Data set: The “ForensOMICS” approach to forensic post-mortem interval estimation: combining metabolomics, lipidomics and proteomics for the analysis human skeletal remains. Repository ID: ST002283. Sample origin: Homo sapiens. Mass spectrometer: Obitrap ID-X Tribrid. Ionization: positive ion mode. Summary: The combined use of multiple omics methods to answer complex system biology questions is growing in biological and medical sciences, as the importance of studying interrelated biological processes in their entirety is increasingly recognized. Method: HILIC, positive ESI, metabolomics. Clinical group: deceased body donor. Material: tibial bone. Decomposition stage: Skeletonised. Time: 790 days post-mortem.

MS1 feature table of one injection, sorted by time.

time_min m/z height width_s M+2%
1.82 496.8754 1.2e6 6 -
1.82 952.5755 1.0e6 5 27
1.82 996.6016 8.5e5 6 20
1.82 634.4508 6.8e5 3 -
1.82 628.4976 6.6e5 4 -
1.82 590.4247 6.4e5 5 -
1.82 672.5238 5.7e5 5 -
1.82 546.3987 5.6e5 4 -
1.82 716.5502 5.2e5 4 -
1.82 507.3940 4.5e5 2 -
1.82 710.4946 4.3e5 5 -
1.82 768.5363 4.0e5 5 -
1.82 576.4089 4.0e5 3 -
1.82 760.5764 4.0e5 4 -
1.83 549.4142 3.3e7 9 -
1.83 527.4013 2.9e7 7 -
1.83 505.3886 2.5e7 6 -
1.83 491.3729 1.2e7 8 -
1.83 483.3755 1.1e7 6 -
1.83 876.6590 9.3e6 4 13
1.83 469.3598 6.0e6 7 -
1.83 395.3625 3.1e6 4 -
1.83 658.5084 2.4e6 4 8
1.83 804.4869 2.1e6 5 15
1.83 892.5388 1.7e6 7 -
1.83 600.4664 1.6e6 4 -
1.83 702.5342 1.6e6 4 14
1.83 644.4926 1.0e6 4 -
1.83 474.8623 1.0e6 4 -
1.83 849.5162 9.5e5 5 -
1.83 573.3567 8.8e5 6 -
1.83 453.4156 8.6e5 4 -
1.83 688.5186 7.3e5 5 -
1.83 551.4199 5.8e5 10 -
1.83 722.5024 5.1e5 5 -
1.83 678.4768 4.3e5 5 -
1.83 524.3204 3.6e5 4 -
1.83 532.3836 3.6e5 5 -
1.84 551.3437 9.7e5 3 -
1.84 482.8596 8.2e5 6 -
1.84 293.1949 6.3e5 3 -
1.84 568.3464 5.0e5 5 -
1.85 228.1950 1.2e6 6 -
1.85 595.3696 7.1e5 7 -
1.85 144.9815 4.1e5 13 -
1.86 992.7430 1.2e7 4 19
1.86 920.6851 8.1e6 7 13
1.86 964.7114 5.5e6 7 -
1.86 848.5128 2.2e6 5 -
1.86 746.5605 1.3e6 6 -
1.86 344.2249 8.7e5 6 -
1.86 937.5684 8.4e5 8 -
1.86 612.3725 8.1e5 6 -
1.86 732.5449 6.9e5 3 -
1.86 790.5858 6.6e5 6 -
1.86 497.3776 5.8e5 6 -
1.86 766.5282 4.0e5 7 -
1.87 460.8470 4.9e5 6 -
1.87 358.2404 4.0e5 5 -
1.88 518.8883 7.3e5 8 -
1.88 492.8777 7.0e5 7 -
1.90 550.4174 7.0e6 9 -
1.90 656.3988 8.9e5 7 -
1.90 540.9011 7.8e5 6 -
1.90 330.2088 6.2e5 5 -
1.90 617.3828 6.0e5 9 -
1.91 513.3857 1.8e7 9 -
1.91 965.7149 3.2e6 7 9
1.91 936.5648 1.5e6 8 -
1.91 700.4249 1.3e6 5 -
1.91 514.8903 1.1e6 8 -
1.91 980.5910 1.0e6 7 21
1.91 534.3857 8.3e5 6 -
1.91 519.0407 8.1e5 4 -
1.91 562.9136 8.0e5 5 -
1.91 499.3131 7.8e5 7 -
1.91 584.9268 7.6e5 5 -
1.91 617.8841 7.4e5 5 -
1.91 437.3728 6.5e5 5 -
1.91 526.8854 4.3e5 7 -
1.91 477.3575 3.9e5 7 -
1.91 519.7089 3.9e5 4 -
1.91 548.8997 3.7e5 8 -
1.92 207.1584 1.6e6 5 -
1.92 173.4596 1.5e6 7 -
1.92 606.9407 5.2e5 7 -
1.93 615.4533 1.1e8 3 -
1.93 637.4666 9.9e7 4 -
1.93 593.4403 8.9e7 3 -
1.93 571.4272 5.5e7 9 -
1.93 579.4248 5.5e7 4 -
1.93 557.4116 5.0e7 3 -
1.93 535.3987 3.1e7 5 -
1.93 747.5318 1.2e7 5 -
1.93 711.5031 1.1e7 3 -
1.93 769.5445 9.8e6 4 -
1.93 733.5163 8.7e6 2 -
1.93 791.5577 6.8e6 4 -
1.93 813.5708 6.4e6 2 -
1.93 755.5291 5.7e6 3 -
1.93 777.5422 4.3e6 3 -
1.93 690.4928 4.2e6 4 -
1.93 563.0671 4.1e6 3 -
1.93 514.3888 4.0e6 9 -
1.93 835.5841 3.8e6 3 -
1.93 548.3920 3.5e6 4 -
1.93 550.9189 3.0e6 9 -
1.93 533.7165 2.8e6 5 -
1.93 857.5970 2.6e6 2 -
1.93 521.3256 2.5e6 5 -
1.93 565.3518 2.5e6 4 -
1.93 543.3388 2.4e6 6 -
1.93 744.4511 2.4e6 4 -
1.93 173.4625 2.3e6 3 -
1.93 788.4770 2.2e6 5 27
1.93 799.5555 2.1e6 4 -
1.93 524.3729 1.4e6 4 -
1.93 639.3956 1.2e6 3 -
1.93 521.3831 1.0e6 3 -
1.93 543.3963 9.0e5 6 -
1.93 661.4089 8.8e5 3 -
1.93 570.9109 8.0e5 2 -
1.93 683.4221 7.8e5 3 -
1.93 880.6137 7.3e5 5 -
1.93 603.4440 7.3e5 4 -
1.93 833.5070 7.3e5 6 -
1.93 504.8733 6.5e5 9 -
1.93 701.4282 6.2e5 6 -
1.93 771.5502 6.1e5 4 -
1.93 499.3703 6.1e5 4 -
1.93 535.8358 5.9e5 3 -
1.93 608.4459 4.8e5 2 -
1.93 534.7195 4.1e5 3 -
1.93 834.6118 4.0e5 5 -
1.93 519.3744 4.0e5 4 -
1.93 153.8655 3.8e5 2 -
1.94 577.7423 2.2e6 5 -
1.94 592.4183 1.5e6 5 -
1.94 539.0485 1.2e6 6 -
1.95 554.0579 8.9e5 6 -
1.95 650.9654 5.3e5 7 -
1.95 592.9257 3.9e5 7 -
1.96 628.9527 3.8e5 8 -
1.97 659.4799 7.7e7 4 -
1.97 681.4928 7.0e7 4 -
1.97 623.4511 4.1e7 4 -
1.97 601.4380 3.5e7 4 -
1.97 587.3651 2.2e6 4 -
1.97 832.5032 1.5e6 7 -
1.97 876.5292 1.2e6 7 -
1.97 578.4115 1.0e6 4 -
1.97 821.5690 1.0e6 5 -
1.97 607.0934 1.0e6 7 -
1.97 565.4091 9.2e5 7 -
1.97 901.6240 6.5e5 4 -
1.97 843.5810 6.3e5 5 -
1.97 583.0743 6.2e5 6 -
1.97 865.5951 5.2e5 3 -
1.97 651.4831 5.2e5 6 -
1.97 614.9404 4.0e5 3 -
1.98 609.3781 1.4e6 6 -
1.98 568.3989 8.3e5 6 -
1.98 672.9797 6.9e5 3 -
1.98 647.4700 6.6e5 5 -
1.98 587.4226 5.6e5 5 -
1.98 598.0844 5.0e5 3 -
2.00 251.1846 1.2e6 6 -
2.01 725.5189 7.9e7 4 -
2.01 703.5058 7.7e7 4 -
2.01 667.4773 5.0e7 3 -
2.01 645.4642 4.1e7 4 -
2.01 326.3772 2.8e6 4 -
2.01 717.5200 2.6e6 2 -
2.01 739.5339 2.4e6 3 -
2.01 695.5067 1.8e6 3 -
2.01 631.3908 1.6e6 4 -
2.01 609.8797 1.1e6 5 -
2.01 469.2947 1.0e6 8 -
2.01 673.4940 9.8e5 2 -
2.01 920.5549 9.6e5 4 -
2.01 609.4351 8.0e5 2 -
2.01 587.9244 5.0e5 6 -
2.02 717.0063 4.2e5 6 -
2.02 680.9771 3.9e5 3 -
2.03 694.9929 4.9e5 5 -
2.03 739.0189 3.7e5 5 -
2.04 747.5319 6.6e7 4 -
2.04 769.5445 5.4e7 5 -
2.04 689.4900 4.2e7 4 -
2.04 711.5032 3.9e7 5 -
2.04 491.3079 1.6e6 5 -
2.04 784.0610 1.5e6 5 -
2.04 761.5468 1.4e6 3 -
2.04 653.4045 1.1e6 5 -
2.04 631.4481 9.6e5 4 -
2.04 653.4613 9.5e5 3 -
2.04 675.4171 9.2e5 4 -
2.04 964.5812 5.5e5 5 -
2.04 513.3207 1.7e6 5 -
2.04 783.5598 8.8e5 6 -
